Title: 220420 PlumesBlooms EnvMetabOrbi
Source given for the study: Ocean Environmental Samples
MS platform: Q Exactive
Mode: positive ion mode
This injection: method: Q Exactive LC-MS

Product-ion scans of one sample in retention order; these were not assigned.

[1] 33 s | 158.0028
mz: 78.9972 I: 20 / mz: 97.0077 I: 47 /
mz: 98.0965 I: 6 / mz: 106.9920 I: 96 /
mz: 125.0026 I: 100

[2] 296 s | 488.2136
mz: 95.0492 I: 47 / mz: 109.0648 I: 53 /
mz: 111.0443 I: 48 / mz: 125.0600 I: 42 /
mz: 135.0806 I: 41 / mz: 153.0550 I: 40 /
mz: 181.0857 I: 39 / mz: 205.0865 I: 39 /
mz: 227.1083 I: 39 / mz: 273.1123 I: 40 /
mz: 315.1223 I: 45 / mz: 329.1387 I: 54 /
mz: 343.1528 I: 39 / mz: 347.1488 I: 40 /
mz: 357.1339 I: 57 / mz: 361.1257 I: 53 /
mz: 375.1033 I: 42 / mz: 375.1455 I: 81 /
mz: 389.1609 I: 71 / mz: 393.1578 I: 62 /
mz: 403.1385 I: 52 / mz: 407.1313 I: 52 /
mz: 407.1768 I: 67 / mz: 417.1497 I: 61 /
mz: 421.1535 I: 60 / mz: 435.1690 I: 100 /
mz: 453.1320 I: 41 / mz: 453.1849 I: 91

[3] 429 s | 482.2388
mz: 81.0701 I: 32 / mz: 83.0494 I: 34 /
mz: 93.0699 I: 35 / mz: 95.0493 I: 34 /
mz: 95.0855 I: 36 / mz: 107.0856 I: 41 /
mz: 109.0650 I: 44 / mz: 119.0852 I: 33 /
mz: 123.0806 I: 49 / mz: 133.1016 I: 36 /
mz: 145.1014 I: 36 / mz: 149.0963 I: 34 /
mz: 161.0961 I: 34 / mz: 184.0733 I: 36 /
mz: 191.1065 I: 32 / mz: 241.1225 I: 32 /
mz: 323.1649 I: 35 / mz: 341.1755 I: 41 /
mz: 369.1678 I: 35 / mz: 387.1810 I: 44 /
mz: 397.1624 I: 32 / mz: 401.1959 I: 49 /
mz: 415.1762 I: 47 / mz: 419.2098 I: 33 /
mz: 429.1838 I: 67 / mz: 433.1901 I: 52 /
mz: 447.2010 I: 100 / mz: 465.2165 I: 48

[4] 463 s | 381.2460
mz: 79.0545 I: 9 / mz: 81.0701 I: 13 /
mz: 93.0700 I: 16 / mz: 95.0492 I: 8 /
mz: 95.0855 I: 12 / mz: 97.0648 I: 7 /
mz: 105.0699 I: 11 / mz: 107.0855 I: 11 /
mz: 109.0649 I: 10 / mz: 109.1012 I: 8 /
mz: 119.0855 I: 12 / mz: 121.0649 I: 10 /
mz: 121.1013 I: 11 / mz: 123.0804 I: 11 /
mz: 131.0856 I: 8 / mz: 133.1012 I: 10 /
mz: 145.1013 I: 7 / mz: 147.0805 I: 7 /
mz: 157.1013 I: 7 / mz: 161.0964 I: 7 /
mz: 171.1169 I: 7 / mz: 177.1275 I: 12 /
mz: 257.1533 I: 7 / mz: 303.1593 I: 7 /
mz: 346.1731 I: 8 / mz: 363.1797 I: 7 /
mz: 364.1836 I: 7 / mz: 381.2462 I: 100

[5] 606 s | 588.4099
mz: 81.0700 I: 6 / mz: 93.0698 I: 6 /
mz: 95.0492 I: 5 / mz: 95.0856 I: 7 /
mz: 99.0440 I: 5 / mz: 100.1120 I: 7 /
mz: 101.0597 I: 5 / mz: 104.1070 I: 6 /
mz: 105.0698 I: 9 / mz: 107.0857 I: 6 /
mz: 109.0648 I: 4 / mz: 109.1014 I: 8 /
mz: 111.0440 I: 6 / mz: 121.0647 I: 5 /
mz: 121.1010 I: 5 / mz: 123.0804 I: 6 /
mz: 123.1169 I: 4 / mz: 129.0547 I: 5 /
mz: 135.0805 I: 5 / mz: 137.0595 I: 4 /
mz: 144.1019 I: 4 / mz: 147.0806 I: 5 /
mz: 149.0961 I: 4 / mz: 159.1170 I: 4 /
mz: 161.0963 I: 4 / mz: 378.2129 I: 4 /
mz: 446.3500 I: 4 / mz: 588.4094 I: 100
